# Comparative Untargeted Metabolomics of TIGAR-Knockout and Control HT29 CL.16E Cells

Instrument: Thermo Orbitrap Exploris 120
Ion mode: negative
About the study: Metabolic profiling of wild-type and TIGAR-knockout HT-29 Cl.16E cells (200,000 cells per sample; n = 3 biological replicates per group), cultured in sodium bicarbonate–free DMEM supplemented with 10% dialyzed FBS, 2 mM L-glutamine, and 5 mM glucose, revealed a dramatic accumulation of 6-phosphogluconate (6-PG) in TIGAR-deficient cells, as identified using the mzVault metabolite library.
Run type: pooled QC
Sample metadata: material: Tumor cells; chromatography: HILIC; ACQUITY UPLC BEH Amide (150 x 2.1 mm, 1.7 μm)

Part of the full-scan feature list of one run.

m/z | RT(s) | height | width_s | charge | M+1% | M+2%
908.6769 | 143 | 2.5e5 | 10 | - | - | -
1013.3517 | 143 | 2.1e5 | 28 | - | - | -
729.5031 | 143 | 1.8e5 | 15 | - | - | -
916.7583 | 143 | 1.6e5 | 6 | - | - | -
1019.3418 | 143 | 1.4e5 | 11 | - | - | -
962.3443 | 143 | 2.2e5 | 16 | - | - | -
445.9865 | 143 | 1.7e5 | 35 | - | - | -
446.6527 | 143 | 1.6e5 | 2 | - | - | -
799.3423 | 143 | 1.5e5 | 5 | - | - | -
963.6768 | 143 | 1.5e5 | 10 | - | - | -
934.5011 | 143 | 1.4e5 | 7 | - | - | -
877.5059 | 143 | 1.4e5 | 11 | - | - | -
943.6764 | 143 | 1.3e5 | 3 | - | - | -
742.4971 | 144 | 4.0e5 | 19 | - | - | -
871.6751 | 144 | 2.3e5 | 40 | - | - | -
948.9968 | 144 | 2.2e5 | 27 | - | - | -
464.9859 | 144 | 2.0e5 | 54 | - | - | -
834.5098 | 144 | 1.9e5 | 8 | - | - | -
479.9908 | 144 | 1.9e5 | 54 | - | - | -
696.9881 | 144 | 1.9e5 | 33 | - | - | -
978.3471 | 144 | 1.8e5 | 14 | - | - | -
812.4168 | 144 | 1.6e5 | 11 | - | - | -
906.9995 | 144 | 1.4e5 | 3 | - | - | -
926.0087 | 144 | 1.3e5 | 10 | - | - | -
851.0047 | 144 | 1.3e5 | 4 | - | - | -
747.5165 | 144 | 6.8e5 | 10 | - | - | -
981.0072 | 144 | 2.8e5 | 56 | - | - | -
733.3305 | 144 | 1.9e5 | 32 | - | - | -
844.9803 | 144 | 1.6e5 | 7 | - | - | -
869.4687 | 144 | 1.5e5 | 9 | - | - | -
942.6803 | 144 | 4.3e5 | 42 | - | - | -
917.0114 | 144 | 4.0e5 | 37 | 2 | 105 | -
947.7498 | 144 | 2.7e5 | 5 | 2 | 82 | -
798.4408 | 144 | 2.2e5 | 17 | - | - | -
983.0019 | 144 | 2.2e5 | 43 | - | - | -
889.0114 | 144 | 2.1e5 | 21 | - | - | -
983.6659 | 144 | 1.8e5 | 29 | - | - | -
892.7514 | 144 | 1.7e5 | 14 | - | - | -
1031.0200 | 144 | 1.4e5 | 7 | - | - | -
876.6701 | 145 | 3.7e5 | 34 | - | - | -
